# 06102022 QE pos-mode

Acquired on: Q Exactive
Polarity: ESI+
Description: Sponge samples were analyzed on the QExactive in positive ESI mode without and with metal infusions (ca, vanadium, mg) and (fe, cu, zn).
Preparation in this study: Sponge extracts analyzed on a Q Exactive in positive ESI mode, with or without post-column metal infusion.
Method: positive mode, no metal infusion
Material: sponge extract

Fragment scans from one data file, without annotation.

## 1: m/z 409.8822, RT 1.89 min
86.0966 100
87.0944 8
87.0998 49
91.8941 5
357.7201 5
409.8813 15

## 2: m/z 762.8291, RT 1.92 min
279.9575 9
280.9662 11
281.9556 3
282.9656 4
391.9106 100
393.9085 94

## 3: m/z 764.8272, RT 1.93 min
279.9582 6
280.9660 7
281.9562 5
282.9637 7
391.9109 25
393.9085 100
395.9068 25

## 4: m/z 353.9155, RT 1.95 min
166.0865 6
194.0817 61
228.9861 70
230.9840 72
272.9995 47
274.9977 50
308.8945 100
353.9160 31

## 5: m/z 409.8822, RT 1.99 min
86.0965 100
87.0575 5
87.0997 43
112.0976 5
127.8807 5
207.2551 6
233.8184 5
234.1075 5
304.0413 6
409.8845 11

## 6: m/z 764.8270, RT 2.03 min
279.9579 5
280.9637 6
281.9554 7
318.0518 8
318.0863 8
391.9098 22
393.9085 100
395.8626 5
395.9060 31
639.7603 5

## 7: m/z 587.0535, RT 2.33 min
127.0870 4
178.0168 6
195.0436 4
362.9337 5
402.9639 5
419.9928 11
470.9229 11
510.9545 4
527.9808 100

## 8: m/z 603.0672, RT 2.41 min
364.9319 18
436.0052 17
472.9214 5
543.9946 100

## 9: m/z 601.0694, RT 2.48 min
362.9341 17
416.9813 3
434.0081 16
470.9199 5
541.9965 100

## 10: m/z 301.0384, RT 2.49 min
108.0116 11
114.0549 6
152.0381 33
178.0170 100
190.0414 5
195.0439 39
207.0439 59
272.0028 67
275.8773 9
276.8851 8

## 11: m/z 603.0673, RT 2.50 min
364.9318 21
436.0051 17
472.9194 5
543.9944 100

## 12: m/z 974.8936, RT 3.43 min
134.0690 9
160.0482 26
203.0542 4
401.0212 6
403.0195 7
418.0257 5
496.9442 22
498.9412 100
500.9403 26

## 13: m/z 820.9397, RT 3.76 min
278.8840 4
378.9480 3
408.9757 25
410.9739 100
412.9723 27

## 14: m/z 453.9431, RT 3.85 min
171.0679 10
222.9991 12
224.9969 11
250.9940 10
252.9920 9
291.8789 22
303.9153 13
319.9102 28
331.9103 22
392.9267 100

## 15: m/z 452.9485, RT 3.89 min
224.0023 19
250.9915 11
251.9974 15
289.8810 12
290.8842 15
302.9209 11
318.9156 23
330.9150 17
390.9286 14
391.9319 100

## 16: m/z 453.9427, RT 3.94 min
171.0680 8
222.9993 9
224.9970 8
250.9944 9
291.8793 20
293.8947 8
303.9154 10
319.9103 27
331.9106 20
392.9268 100

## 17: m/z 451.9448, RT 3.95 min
171.0679 9
222.9989 20
238.9940 11
250.9940 21
289.8814 20
301.9165 12
312.0104 9
317.9123 29
329.9125 17
390.9287 100

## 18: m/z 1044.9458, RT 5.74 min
169.0950 12
195.0746 4
531.9702 27
533.9682 100
535.9664 25

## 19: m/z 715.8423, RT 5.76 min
224.9912 16
240.9735 18
276.8859 48
278.8840 48
292.8808 100
294.8789 97
350.9700 16
352.9687 15
376.9497 62
378.9476 63

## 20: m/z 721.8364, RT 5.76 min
226.9894 8
227.9474 5
242.9706 11
280.8818 46
296.8768 100
299.0208 6
320.9143 8
354.9677 16
380.9456 69
407.9557 14

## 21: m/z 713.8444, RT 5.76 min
214.9701 6
224.9910 11
240.9738 12
276.8856 50
292.8808 100
297.0232 6
316.9177 7
350.9702 17
376.9493 66
403.9607 16

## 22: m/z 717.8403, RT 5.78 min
276.8864 12
278.8839 46
292.8808 26
294.8788 100
296.8766 21
352.9682 14
376.9501 16
378.9473 63
380.9461 15
405.9582 14

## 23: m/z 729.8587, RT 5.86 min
224.9915 19
276.8859 56
278.8839 44
292.8807 100
294.8787 96
364.9863 58
366.9837 56
390.9652 81
392.9632 83
729.8582 62

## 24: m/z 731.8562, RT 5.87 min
278.8839 46
292.8807 23
294.8788 100
296.8767 24
366.9841 60
368.9821 15
390.9653 19
392.9633 80
394.9614 23
731.8563 45

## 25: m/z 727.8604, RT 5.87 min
224.9910 11
225.9495 6
240.9729 9
276.8858 51
292.8807 100
364.9859 60
390.9652 82
417.9759 10
433.9708 6
727.8590 31

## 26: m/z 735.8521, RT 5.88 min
226.9893 13
227.9477 6
242.9708 12
258.0306 7
280.8819 47
296.8766 100
368.9817 61
394.9611 83
421.9721 13
735.8520 33

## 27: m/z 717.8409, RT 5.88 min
84.0445 72
197.9677 42
199.9654 37
276.8863 30
278.8837 100
280.8819 26
292.8798 25
294.8787 90
332.8583 27
361.9204 26

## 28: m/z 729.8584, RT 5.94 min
240.9741 19
276.8861 50
278.8836 45
292.8810 84
294.8789 100
364.9862 55
366.9838 61
390.9654 78
392.9636 90
729.8591 54

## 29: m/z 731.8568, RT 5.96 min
278.8837 49
292.8810 32
294.8788 100
296.8770 26
366.9840 65
390.9645 29
392.9631 96
394.9615 28
419.9738 18
731.8564 54

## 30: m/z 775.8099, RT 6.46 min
100.0393 14
276.9732 19
277.9638 11
278.9724 21
292.8811 28
294.8788 100
296.8774 29
319.8746 11
345.8900 19
418.9056 35
